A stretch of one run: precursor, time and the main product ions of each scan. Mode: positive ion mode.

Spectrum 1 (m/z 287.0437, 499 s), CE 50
peaks <- data.frame(mzs = c(259.801, 226.076, 63.093, 60.912),
  intensities = c(76, 100, 84, 72))

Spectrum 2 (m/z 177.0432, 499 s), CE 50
peaks <- data.frame(mzs = c(105.672, 76.021, 70.475, 65.631, 63.519, 59.009, 46.185, 44.119, 43.395, 41.419),
  intensities = c(93, 98, 91, 94, 98, 96, 100, 77, 98, 78))

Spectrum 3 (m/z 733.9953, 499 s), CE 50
peaks <- data.frame(mzs = c(393.814, 329.120, 189.185, 95.108),
  intensities = c(100, 86, 84, 99))

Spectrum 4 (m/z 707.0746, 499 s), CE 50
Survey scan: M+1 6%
peaks <- data.frame(mzs = c(692.177, 450.129, 432.639, 139.213, 85.999),
  intensities = c(100, 83, 89, 98, 99))

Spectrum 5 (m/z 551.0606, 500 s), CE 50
peaks <- data.frame(mzs = c(494.945, 272.194, 157.201, 139.068),
  intensities = c(97, 89, 100, 92))

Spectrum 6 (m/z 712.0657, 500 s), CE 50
peaks <- data.frame(mzs = c(318.759, 162.182, 138.305, 105.798),
  intensities = c(97, 80, 100, 90))

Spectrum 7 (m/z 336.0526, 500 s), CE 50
peaks <- data.frame(mzs = c(265.278, 202.056, 176.498, 167.313, 135.801, 63.817, 63.530, 55.373),
  intensities = c(98, 87, 98, 98, 100, 93, 99, 96))

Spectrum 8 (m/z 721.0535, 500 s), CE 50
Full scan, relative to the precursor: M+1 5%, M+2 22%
peaks <- data.frame(mzs = c(698.281, 190.920, 103.118, 98.885, 83.891),
  intensities = c(100, 86, 89, 85, 84))

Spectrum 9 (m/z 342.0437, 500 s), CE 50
peaks <- data.frame(mzs = c(167.938, 142.683, 141.968, 107.423, 67.622, 61.154),
  intensities = c(84, 87, 83, 100, 80, 88))

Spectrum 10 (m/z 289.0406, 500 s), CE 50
peaks <- data.frame(mzs = c(278.323, 252.218, 252.184, 230.229, 220.137, 217.141, 205.069, 204.900, 188.819, 182.825, 181.216, 174.794, 162.132, 162.078, 148.867, 143.923, 139.131, 137.093, 136.073, 117.150, 104.855, 99.889, 83.110, 78.923, 69.023, 68.962, 68.053, 63.926, 62.054, 56.900, 55.069, 54.912, 51.907),
  intensities = c(97, 78, 97, 81, 75, 86, 76, 83, 76, 78, 85, 75, 73, 82, 75, 89, 84, 67, 100, 94, 93, 86, 96, 79, 89, 81, 79, 92, 80, 81, 82, 77, 90))

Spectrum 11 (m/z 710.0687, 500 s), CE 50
peaks <- data.frame(mzs = c(507.740, 410.057, 89.712),
  intensities = c(69, 65, 100))

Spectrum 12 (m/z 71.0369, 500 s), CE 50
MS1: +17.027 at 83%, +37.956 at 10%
peaks <- data.frame(mzs = c(44.524),
  intensities = c(100))

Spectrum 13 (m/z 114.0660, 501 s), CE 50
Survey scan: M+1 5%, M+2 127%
peaks <- data.frame(mzs = c(114.066, 72.081, 44.049, 44.036),
  intensities = c(100, 15, 76, 10))

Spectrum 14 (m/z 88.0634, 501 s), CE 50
peaks <- data.frame(mzs = c(73.757, 71.789, 70.065, 61.453, 43.018, 40.266),
  intensities = c(30, 32, 100, 30, 30, 23))

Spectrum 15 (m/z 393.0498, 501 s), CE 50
peaks <- data.frame(mzs = c(342.052, 143.738, 125.770, 91.742),
  intensities = c(82, 88, 75, 100))

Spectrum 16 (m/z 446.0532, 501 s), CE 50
peaks <- data.frame(mzs = c(339.688, 159.830, 88.920),
  intensities = c(86, 100, 93))

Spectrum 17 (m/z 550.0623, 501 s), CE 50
peaks <- data.frame(mzs = c(542.167, 353.866, 166.085, 112.942),
  intensities = c(91, 97, 87, 100))

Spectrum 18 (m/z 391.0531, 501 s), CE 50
peaks <- data.frame(mzs = c(265.551, 212.600, 194.568, 92.774, 63.241, 55.841, 53.031),
  intensities = c(87, 87, 87, 100, 88, 80, 91))

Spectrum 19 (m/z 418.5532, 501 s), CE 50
peaks <- data.frame(mzs = c(385.689, 228.429, 120.715, 66.023),
  intensities = c(97, 100, 76, 71))

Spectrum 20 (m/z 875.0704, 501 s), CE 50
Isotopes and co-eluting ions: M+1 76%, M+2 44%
peaks <- data.frame(mzs = c(769.342, 342.174, 223.395, 96.818, 94.725),
  intensities = c(100, 92, 97, 93, 100))

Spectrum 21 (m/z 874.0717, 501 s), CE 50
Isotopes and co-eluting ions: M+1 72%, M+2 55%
peaks <- data.frame(mzs = c(186.765, 156.652, 147.998, 145.873, 133.761, 123.302, 120.833),
  intensities = c(94, 88, 98, 86, 96, 100, 91))

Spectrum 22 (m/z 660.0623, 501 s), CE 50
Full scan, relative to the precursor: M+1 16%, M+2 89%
peaks <- data.frame(mzs = c(644.782, 618.373, 596.963, 583.675, 545.317, 533.836, 532.513, 504.951, 464.415, 461.350, 395.461, 387.324, 381.195, 380.733, 346.817, 338.368, 335.175, 322.904, 317.241, 312.772, 284.945, 268.765, 249.037, 223.200, 223.173, 206.169, 188.086, 180.053, 174.124, 159.812, 146.938, 139.071, 128.852, 119.138, 102.849, 90.063),
  intensities = c(84, 81, 86, 98, 82, 84, 92, 94, 100, 83, 86, 90, 98, 90, 95, 86, 93, 83, 93, 90, 83, 87, 90, 80, 95, 91, 86, 85, 84, 82, 85, 94, 83, 93, 87, 90))

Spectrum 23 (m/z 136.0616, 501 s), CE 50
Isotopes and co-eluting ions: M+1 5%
peaks <- data.frame(mzs = c(136.061, 84.614),
  intensities = c(100, 16))

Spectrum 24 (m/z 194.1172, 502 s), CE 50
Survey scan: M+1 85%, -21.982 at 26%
peaks <- data.frame(mzs = c(194.118, 165.592, 135.044, 133.933, 94.308, 48.613),
  intensities = c(55, 25, 100, 24, 24, 26))

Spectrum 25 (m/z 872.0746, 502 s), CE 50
peaks <- data.frame(mzs = c(402.130, 318.907, 302.760, 126.064),
  intensities = c(100, 90, 87, 93))

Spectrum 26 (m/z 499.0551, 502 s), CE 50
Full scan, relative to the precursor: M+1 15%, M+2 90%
peaks <- data.frame(mzs = c(281.892, 228.420, 208.393, 86.926, 59.515),
  intensities = c(75, 100, 67, 69, 66))

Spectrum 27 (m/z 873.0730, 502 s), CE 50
peaks <- data.frame(mzs = c(191.826, 175.476, 164.335, 117.615),
  intensities = c(85, 94, 100, 87))

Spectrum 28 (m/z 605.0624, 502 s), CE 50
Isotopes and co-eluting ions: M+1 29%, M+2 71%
peaks <- data.frame(mzs = c(291.254, 260.060, 150.991, 145.233, 103.240, 94.783, 94.254),
  intensities = c(92, 77, 86, 100, 84, 75, 79))

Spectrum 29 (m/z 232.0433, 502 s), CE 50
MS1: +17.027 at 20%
peaks <- data.frame(mzs = c(129.901, 90.460, 85.532, 55.898),
  intensities = c(100, 91, 85, 83))

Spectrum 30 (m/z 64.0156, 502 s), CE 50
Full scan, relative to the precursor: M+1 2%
peaks <- data.frame(mzs = c(50.538),
  intensities = c(100))

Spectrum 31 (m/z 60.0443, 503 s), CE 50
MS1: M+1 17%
peaks <- data.frame(mzs = c(60.044, 43.018),
  intensities = c(100, 36))

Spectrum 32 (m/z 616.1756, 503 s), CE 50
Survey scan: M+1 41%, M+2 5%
peaks <- data.frame(mzs = c(616.174, 557.166, 498.150, 497.142, 262.176, 237.271, 157.811, 122.872),
  intensities = c(100, 65, 71, 62, 21, 19, 20, 21))

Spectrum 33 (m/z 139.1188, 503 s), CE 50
peaks <- data.frame(mzs = c(139.123, 98.096, 92.110, 40.922),
  intensities = c(100, 12, 23, 11))

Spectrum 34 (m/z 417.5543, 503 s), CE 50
peaks <- data.frame(mzs = c(230.774, 168.819, 143.543, 122.385, 75.375, 71.425, 53.092),
  intensities = c(98, 92, 91, 88, 97, 100, 90))

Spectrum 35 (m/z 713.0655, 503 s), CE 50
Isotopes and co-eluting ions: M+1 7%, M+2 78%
peaks <- data.frame(mzs = c(177.043, 130.991, 112.739),
  intensities = c(100, 68, 73))

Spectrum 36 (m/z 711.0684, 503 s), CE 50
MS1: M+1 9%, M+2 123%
peaks <- data.frame(mzs = c(228.420, 152.008, 92.286, 75.522),
  intensities = c(100, 96, 89, 88))

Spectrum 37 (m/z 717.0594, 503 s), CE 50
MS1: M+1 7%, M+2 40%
peaks <- data.frame(mzs = c(183.086, 146.123, 94.129, 88.014),
  intensities = c(83, 100, 96, 87))

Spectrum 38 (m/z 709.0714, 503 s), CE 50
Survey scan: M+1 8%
peaks <- data.frame(mzs = c(697.508, 514.656, 405.181, 243.265, 168.914),
  intensities = c(100, 90, 99, 97, 86))

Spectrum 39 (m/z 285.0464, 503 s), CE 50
peaks <- data.frame(mzs = c(241.333, 225.473, 212.230, 116.812, 104.528, 77.653, 60.536, 55.244, 54.154, 51.889, 50.799),
  intensities = c(81, 78, 84, 80, 79, 100, 80, 79, 76, 79, 73))

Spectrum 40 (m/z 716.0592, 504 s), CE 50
peaks <- data.frame(mzs = c(674.402, 546.790, 269.633, 130.528, 99.681),
  intensities = c(83, 91, 100, 80, 83))

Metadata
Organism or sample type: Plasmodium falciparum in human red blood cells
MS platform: Thermo Orbitrap Exploris 240
Strain: PfD7-GFP
Time: 12 h
Material: red blood cells
Health: infected
Dose: 41 µM
This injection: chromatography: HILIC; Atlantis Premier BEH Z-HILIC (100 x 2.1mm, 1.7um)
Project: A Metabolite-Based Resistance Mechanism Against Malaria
